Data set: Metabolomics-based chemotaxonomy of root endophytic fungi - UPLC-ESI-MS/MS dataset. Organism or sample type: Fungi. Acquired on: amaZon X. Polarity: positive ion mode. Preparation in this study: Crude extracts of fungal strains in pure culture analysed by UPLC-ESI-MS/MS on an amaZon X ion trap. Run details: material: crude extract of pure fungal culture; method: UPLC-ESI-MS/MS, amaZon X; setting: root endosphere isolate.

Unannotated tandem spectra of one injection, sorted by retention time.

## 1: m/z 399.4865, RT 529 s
[223.1909]=7
[224.1567]=4
[235.0894]=6
[239.1000]=9
[241.1132]=11
[249.1412]=5
[253.1424]=11
[257.0286]=4
[258.0707]=3
[261.1872]=5
[271.1643]=9
[289.1876]=3
[307.2156]=6
[309.1815]=6
[317.2039]=3
[321.1342]=4
[325.2210]=3
[327.1800]=8
[328.1566]=3
[335.2202]=15
[339.2444]=10
[345.2116]=16
[346.1695]=3
[353.2145]=36
[354.2598]=4
[357.1363]=4
[363.2021]=27
[364.2168]=9
[381.1990]=100
[382.1835]=23

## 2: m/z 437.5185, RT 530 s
[161.0532]=4
[163.2092]=4
[237.0219]=3
[243.0845]=4
[244.8964]=3
[248.0532]=8
[300.1780]=6
[302.0302]=8
[303.0258]=100
[304.0688]=18
[305.0840]=5
[320.2014]=7
[333.1469]=4
[346.2092]=4
[351.1161]=7
[367.2718]=5
[376.8294]=11
[377.1475]=64
[382.1786]=5
[390.1253]=9
[391.1793]=4
[393.0227]=4
[394.2095]=4
[396.7377]=3
[397.3036]=11
[400.1792]=4
[407.1453]=12
[408.2412]=5
[419.1081]=4
[420.2287]=14
[428.0545]=3
[435.2147]=7

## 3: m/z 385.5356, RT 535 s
[173.1032]=5
[197.1206]=4
[199.0056]=4
[201.0368]=4
[211.0895]=5
[223.1237]=9
[239.0569]=7
[241.1102]=10
[243.1646]=7
[245.1899]=7
[247.1444]=6
[249.1217]=5
[251.1614]=9
[253.1807]=10
[255.1208]=17
[257.1062]=7
[259.1721]=8
[261.1429]=4
[269.1679]=4
[271.0969]=7
[273.1301]=12
[275.1201]=6
[290.2930]=4
[291.1479]=5
[293.2080]=5
[309.1755]=5
[319.2000]=6
[321.2457]=4
[327.1267]=8
[331.1873]=6
[337.2117]=7
[349.1805]=24
[355.1867]=10
[367.2273]=100
[368.2874]=29
[369.2189]=5

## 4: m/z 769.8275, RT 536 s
[223.1689]=8
[227.0531]=8
[237.1371]=6
[241.1082]=10
[247.2577]=14
[249.0844]=8
[249.9906]=8
[255.2073]=8
[262.0530]=7
[263.1470]=12
[265.1189]=8
[269.1490]=11
[273.1157]=6
[279.2349]=7
[289.1367]=6
[333.3141]=7
[349.1242]=12
[349.3532]=7
[351.3510]=10
[355.2346]=6
[367.2891]=84
[368.0270]=15
[368.2408]=13
[369.0688]=7
[369.3153]=13
[370.1468]=7
[383.1644]=13
[385.2282]=37
[475.2301]=12
[671.3351]=9
[697.4474]=7
[734.5052]=16
[739.3594]=7
[751.2200]=28
[751.4803]=100
[752.4449]=29

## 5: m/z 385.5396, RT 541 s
[159.1563]=4
[201.0987]=6
[209.1524]=4
[211.1158]=5
[213.1311]=4
[223.1658]=8
[225.1524]=4
[227.1422]=5
[235.1339]=7
[237.1136]=5
[239.1218]=5
[241.1354]=14
[243.1964]=6
[251.0794]=4
[253.1499]=8
[255.1664]=15
[257.1137]=5
[259.1761]=10
[261.1841]=4
[265.1887]=4
[267.1796]=4
[271.1348]=8
[273.1917]=10
[289.1707]=4
[291.2132]=3
[293.2149]=4
[295.1937]=4
[309.2235]=11
[327.1982]=4
[337.1844]=8
[339.2229]=6
[349.2436]=18
[350.2349]=4
[355.1696]=8
[367.2435]=100
[368.2585]=25

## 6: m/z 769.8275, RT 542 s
[235.1414]=8
[241.1472]=9
[251.1650]=6
[253.1347]=8
[301.0681]=6
[349.2692]=12
[350.3279]=6
[351.2009]=9
[365.2700]=10
[367.2139]=100
[368.3133]=16
[369.3497]=8
[383.2188]=30
[385.1758]=42
[401.2202]=11
[403.2800]=6
[419.1449]=6
[563.2038]=8
[580.2106]=7
[581.2480]=58
[582.1970]=13
[611.2104]=35
[612.1534]=11
[627.3319]=7
[628.2704]=11
[628.8073]=8
[629.1519]=20
[630.2009]=7
[703.2303]=7
[720.2105]=6
[721.2582]=19
[722.2617]=9
[733.3663]=14
[734.4872]=8
[751.4406]=81
[752.5050]=40

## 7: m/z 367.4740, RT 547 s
[183.1119]=8
[185.0813]=10
[199.1479]=9
[209.1018]=9
[211.1739]=13
[221.1543]=10
[223.1677]=23
[225.1592]=16
[229.1579]=12
[235.1063]=14
[237.1262]=17
[239.1129]=18
[241.1694]=40
[243.1743]=9
[249.1425]=16
[251.1369]=9
[253.1889]=25
[255.1664]=15
[257.1793]=19
[259.0981]=15
[265.2019]=12
[275.1186]=10
[277.1861]=8
[291.1897]=15
[293.1918]=12
[295.1308]=15
[297.2125]=8
[307.1713]=12
[309.2195]=19
[311.1741]=9
[321.2106]=12
[331.2682]=10
[337.1819]=10
[339.2132]=10
[349.2249]=100
[350.2366]=29

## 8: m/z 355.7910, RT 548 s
[169.1073]=5
[173.1503]=5
[185.1423]=4
[187.1211]=10
[189.1155]=8
[191.0912]=6
[199.1007]=9
[201.1882]=6
[211.1359]=8
[213.1015]=7
[217.2027]=5
[225.1315]=5
[227.0917]=4
[229.1767]=5
[239.1376]=16
[241.1562]=12
[243.1590]=6
[253.1434]=11
[257.1731]=13
[259.1898]=9
[265.1343]=7
[267.1093]=8
[271.1789]=16
[272.1736]=6
[277.2209]=7
[279.1388]=9
[281.1297]=9
[283.1342]=10
[295.1722]=20
[309.2181]=10
[311.2557]=7
[313.2251]=25
[319.2082]=13
[327.2358]=6
[337.2144]=100
[338.2241]=16

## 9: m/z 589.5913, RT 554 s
[254.1195]=3
[280.0760]=6
[308.0790]=4
[325.1445]=10
[330.2050]=18
[339.2002]=3
[357.2633]=10
[358.2763]=6
[375.0877]=4
[375.2713]=4
[376.1435]=8
[391.1501]=3
[404.1663]=5
[421.2078]=13
[442.2957]=15
[443.2498]=55
[444.3012]=16
[461.2781]=76
[462.3082]=19
[463.3263]=3
[526.4033]=4
[527.3087]=3
[528.2780]=3
[544.2969]=100
[545.2672]=32
[546.3235]=8
[554.2619]=3
[571.3201]=9
[572.2665]=83
[573.2941]=24

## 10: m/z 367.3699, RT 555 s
[171.0656]=13
[195.1088]=10
[199.1155]=8
[209.1108]=15
[213.0335]=8
[223.0629]=22
[224.1154]=10
[225.1286]=15
[227.1003]=12
[235.1494]=18
[237.1876]=10
[239.0883]=13
[241.1389]=37
[243.2245]=9
[249.1966]=9
[251.2139]=10
[253.1279]=31
[255.1367]=13
[257.1241]=16
[259.1368]=13
[265.1530]=9
[275.1511]=11
[277.1492]=8
[279.2182]=15
[289.1874]=9
[291.1549]=14
[293.2056]=13
[295.1547]=15
[307.1787]=11
[309.1613]=24
[311.1711]=13
[321.1152]=10
[331.2108]=18
[337.1806]=8
[349.2072]=100
[350.2082]=25

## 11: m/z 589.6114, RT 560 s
[264.0547]=3
[306.0770]=3
[308.0726]=5
[325.1284]=14
[330.2856]=11
[334.1235]=4
[351.0822]=3
[357.2622]=5
[358.1979]=6
[359.2675]=3
[363.0607]=5
[375.2256]=6
[376.2194]=7
[393.2573]=8
[404.1302]=3
[421.1678]=16
[442.3313]=25
[443.3157]=55
[444.3259]=9
[445.2672]=3
[461.2713]=64
[462.3121]=16
[463.3402]=3
[476.3521]=3
[510.2431]=3
[544.3099]=100
[545.2823]=27
[546.3351]=5
[554.4019]=4
[570.2217]=5
[571.3024]=12
[572.2995]=84
[573.2620]=29
[574.2668]=3

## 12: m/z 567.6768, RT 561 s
[214.0695]=24
[232.1156]=25
[308.2095]=4
[318.2170]=100
[319.1928]=25
[335.2481]=3
[336.1707]=3
[354.0734]=12
[356.0499]=4
[365.1618]=16
[391.1511]=4
[409.2407]=4
[421.0723]=6
[421.2699]=6
[424.5044]=3
[437.3278]=7
[465.3657]=4
[466.2332]=15
[467.1953]=5
[509.3010]=7
[532.2741]=4
[533.2416]=4
[534.3536]=4
[549.2885]=23
[549.6346]=6
[550.2759]=58
[551.2211]=19
[556.9019]=4

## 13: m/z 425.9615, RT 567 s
[154.0727]=7
[173.0761]=100
[174.0691]=41
[182.0900]=6
[196.1221]=9
[197.9757]=8
[200.0510]=16
[214.1378]=7
[228.1297]=15
[243.2151]=16
[244.1406]=18
[245.1735]=95
[256.8365]=13
[258.0049]=7
[285.9844]=9
[297.2155]=12
[298.2834]=6
[300.1226]=15
[314.0566]=23
[315.0237]=12
[337.1978]=8
[349.1984]=10
[350.2524]=5
[354.1764]=6
[366.0760]=6
[367.2029]=9
[384.2483]=16
[385.1937]=5
[390.2926]=8
[394.2467]=8
[396.2809]=12
[399.2029]=6
[407.2045]=36
[408.2207]=21
[409.0460]=5
[415.1156]=5

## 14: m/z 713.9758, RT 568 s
[350.2835]=10
[367.1468]=8
[444.2253]=7
[475.1386]=7
[481.3446]=9
[489.1475]=8
[501.2411]=8
[503.1890]=17
[549.3708]=13
[551.3484]=12
[566.2928]=12
[567.3300]=41
[568.3109]=20
[569.2319]=77
[570.2020]=24
[571.2317]=10
[585.3461]=28
[586.3893]=15
[587.3397]=38
[650.2861]=19
[651.2633]=11
[652.3771]=37
[655.4767]=9
[667.4952]=10
[668.3181]=36
[669.3643]=22
[670.4008]=55
[678.2943]=16
[679.3157]=17
[680.3822]=14
[685.3997]=8
[694.3195]=20
[695.3665]=100
[696.2984]=85
[697.3218]=63
[698.3702]=31

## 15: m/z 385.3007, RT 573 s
[159.0851]=4
[187.1694]=4
[201.1122]=4
[209.0892]=3
[211.2298]=6
[215.1193]=3
[223.0645]=6
[225.0638]=4
[227.2096]=6
[235.1209]=4
[239.1448]=7
[241.1517]=11
[243.1781]=8
[253.1295]=11
[255.1423]=7
[257.1600]=5
[259.1341]=6
[271.1936]=5
[273.1220]=5
[275.1872]=5
[291.2122]=4
[293.1602]=8
[295.2158]=3
[307.2139]=4
[309.1920]=8
[311.1835]=23
[323.1858]=5
[331.1817]=4
[337.2123]=4
[339.2675]=4
[347.2019]=3
[349.2147]=12
[365.1956]=32
[366.2527]=10
[367.2402]=86
[368.2793]=100

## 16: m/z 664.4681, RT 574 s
[218.1053]=6
[336.1632]=27
[337.1780]=8
[338.1247]=18
[339.1045]=4
[351.1288]=10
[352.2255]=3
[354.1532]=40
[367.0724]=6
[433.2201]=4
[435.4384]=3
[449.2445]=9
[451.2159]=32
[452.2271]=7
[463.1552]=4
[465.2282]=3
[467.2958]=25
[503.0442]=3
[533.1860]=5
[549.2664]=28
[550.2404]=4
[551.2382]=49
[552.2368]=9
[553.2460]=6
[564.2379]=28
[565.2029]=6
[567.2947]=6
[592.2391]=4
[607.3364]=14
[608.3499]=4
[620.4012]=4
[645.1234]=3
[645.5060]=4
[646.3062]=100
[647.2549]=32
[648.2957]=10

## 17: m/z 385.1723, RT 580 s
[171.1397]=5
[187.1840]=5
[197.1162]=4
[199.0934]=6
[211.0730]=5
[223.1422]=9
[225.1351]=6
[227.0939]=5
[235.2277]=5
[237.1330]=5
[239.1782]=5
[241.1395]=13
[243.1709]=6
[253.1216]=8
[255.1690]=8
[257.1461]=5
[259.1243]=7
[267.1172]=5
[271.2048]=7
[273.1603]=6
[291.1602]=6
[295.1312]=4
[309.2022]=12
[311.2130]=4
[321.2049]=14
[327.2212]=10
[331.1647]=6
[337.1996]=8
[339.2106]=6
[349.2387]=13
[350.1755]=4
[355.2426]=8
[365.2029]=14
[366.2127]=5
[367.2363]=100
[368.2309]=27

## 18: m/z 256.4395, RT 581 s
[116.8967]=38
[119.0218]=32
[124.9284]=23
[130.1538]=48
[147.0843]=16
[155.1158]=15
[156.1471]=48
[159.0017]=10
[159.1499]=10
[163.1469]=10
[167.0527]=12
[170.0529]=15
[171.2086]=14
[176.0207]=7
[181.0860]=26
[182.9592]=26
[183.9881]=6
[193.0519]=8
[195.0869]=78
[196.0838]=10
[208.9905]=11
[211.1382]=25
[212.9934]=34
[213.1562]=4
[213.8970]=22
[219.2008]=77
[220.2398]=7
[225.8689]=16
[227.0846]=8
[235.8036]=19
[236.9131]=44
[237.1542]=100
[238.2048]=55
[239.0530]=25

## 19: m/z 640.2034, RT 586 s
[254.0706]=4
[279.1485]=4
[334.0922]=4
[350.1076]=5
[362.1845]=10
[382.2151]=13
[383.2935]=4
[390.0829]=8
[405.1579]=11
[407.1951]=16
[408.2836]=5
[409.2372]=5
[427.3378]=6
[428.4164]=6
[429.3042]=4
[492.1683]=5
[492.3492]=6
[493.3074]=30
[494.3172]=24
[495.3149]=57
[496.2696]=10
[511.3332]=48
[512.2230]=12
[513.3257]=75
[514.3525]=28
[529.2676]=6
[552.3054]=4
[580.2946]=5
[594.2963]=44
[595.2684]=17
[596.3113]=100
[597.3623]=33
[622.2928]=56
[623.2834]=12
[624.2864]=69
[625.3874]=15

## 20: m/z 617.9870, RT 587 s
[201.1611]=9
[214.0937]=24
[215.0477]=10
[231.1456]=5
[232.0663]=50
[261.1813]=57
[262.1943]=5
[283.1238]=6
[299.2385]=11
[317.2590]=11
[318.2129]=8
[320.1012]=4
[323.1767]=6
[335.2776]=11
[342.3279]=8
[358.2478]=7
[360.2705]=20
[383.2114]=8
[386.2625]=21
[388.2843]=28
[401.1340]=14
[436.1718]=5
[452.1212]=6
[453.3378]=6
[471.2574]=12
[473.2759]=9
[489.2266]=5
[515.3286]=6
[529.1834]=19
[582.3410]=9
[598.2264]=5
[599.3756]=16
[600.2966]=47
[600.8286]=5
[601.2428]=100
[602.3010]=50

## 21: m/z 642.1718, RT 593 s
[196.0730]=8
[197.1608]=4
[214.0934]=7
[411.2051]=5
[429.1090]=6
[513.3104]=3
[529.2554]=16
[542.3157]=32
[543.3029]=9
[598.2352]=9
[599.2289]=4
[624.2969]=100
[625.2518]=36

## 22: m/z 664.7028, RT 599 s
[354.1428]=4
[451.2612]=3
[549.2334]=5
[551.2876]=10
[553.1934]=68
[606.3008]=4
[620.2809]=5
[646.3362]=100
[647.2878]=41
[648.2821]=7

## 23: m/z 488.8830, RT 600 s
[264.0664]=24
[265.0802]=4
[290.0742]=11
[291.0534]=3
[320.1287]=7
[332.1300]=13
[348.1519]=4
[358.1342]=3
[436.2845]=4
[452.2519]=5
[454.3087]=15
[470.2735]=100
[471.2606]=30
[472.2817]=25

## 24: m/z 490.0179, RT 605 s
[230.0402]=4
[256.0622]=4
[274.0685]=3
[292.0836]=5
[298.1249]=3
[436.2651]=17
[437.2882]=7
[454.2982]=82
[455.3043]=31
[470.3019]=13
[471.3098]=5
[472.2670]=100
[473.2719]=29

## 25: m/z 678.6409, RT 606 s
[218.0638]=18
[234.0802]=3
[334.0845]=5
[336.1353]=35
[337.1379]=5
[338.1285]=13
[352.1373]=40
[353.1221]=8
[354.1366]=5
[356.1453]=5
[367.2220]=5
[368.1611]=4
[370.1443]=7
[447.1476]=3
[448.3130]=3
[449.2532]=6
[451.2075]=5
[463.2764]=4
[465.1928]=17
[466.2802]=5
[467.2644]=9
[533.1683]=4
[547.2462]=6
[551.2504]=15
[552.2416]=4
[565.2545]=100
[566.2573]=18
[567.2124]=16
[578.1917]=7
[581.3079]=6
[659.3728]=9
[660.3503]=11

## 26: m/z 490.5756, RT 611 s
[256.1022]=5
[292.1119]=6
[436.2728]=17
[437.2561]=5
[454.2942]=78
[455.2411]=32
[456.3150]=5
[472.2667]=100
[473.2731]=26
[474.2531]=4

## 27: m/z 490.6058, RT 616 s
[256.0804]=5
[292.0662]=4
[436.2536]=20
[437.2404]=5
[454.2870]=78
[455.2652]=24
[472.2867]=100
[473.2622]=31
[474.2498]=3

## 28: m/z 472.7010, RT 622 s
[316.0935]=12
[454.2740]=100
[455.2610]=38
[456.2779]=5

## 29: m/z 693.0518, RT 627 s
[218.1172]=8
[232.0845]=8
[234.0642]=5
[248.0955]=5
[334.0796]=5
[336.1571]=47
[337.1234]=12
[348.2074]=7
[350.2058]=9
[352.1526]=54
[353.1562]=6
[354.1695]=21
[355.1964]=4
[366.1794]=33
[368.2014]=11
[370.1457]=21
[384.1531]=6
[449.2826]=8
[461.2204]=6
[463.2696]=10
[465.2212]=12
[467.2507]=11
[479.2495]=14
[480.2971]=4
[481.2347]=17
[547.2850]=6
[548.2885]=4
[561.3057]=11
[565.2650]=54
[566.2660]=18
[567.2844]=57
[579.2704]=100
[580.2870]=30
[581.2645]=77
[592.2770]=7
[674.4174]=7

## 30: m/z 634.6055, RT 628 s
[218.0911]=4
[222.0441]=5
[250.0621]=8
[308.1032]=4
[322.1549]=43
[323.1411]=10
[336.1294]=22
[337.1534]=7
[340.1132]=7
[349.1461]=14
[363.1021]=8
[421.2042]=34
[422.2337]=8
[435.2744]=51
[436.1901]=11
[449.2070]=75
[450.2864]=26
[453.1788]=4
[463.2052]=37
[464.2112]=7
[465.1852]=5
[479.2253]=5
[516.2610]=11
[517.2881]=5
[521.2507]=60
[522.2659]=15
[523.2736]=4
[535.2424]=100
[536.2844]=19
[537.1809]=4
[549.2976]=7
[562.2538]=36
[563.2729]=6
[606.3186]=9
[616.2172]=4
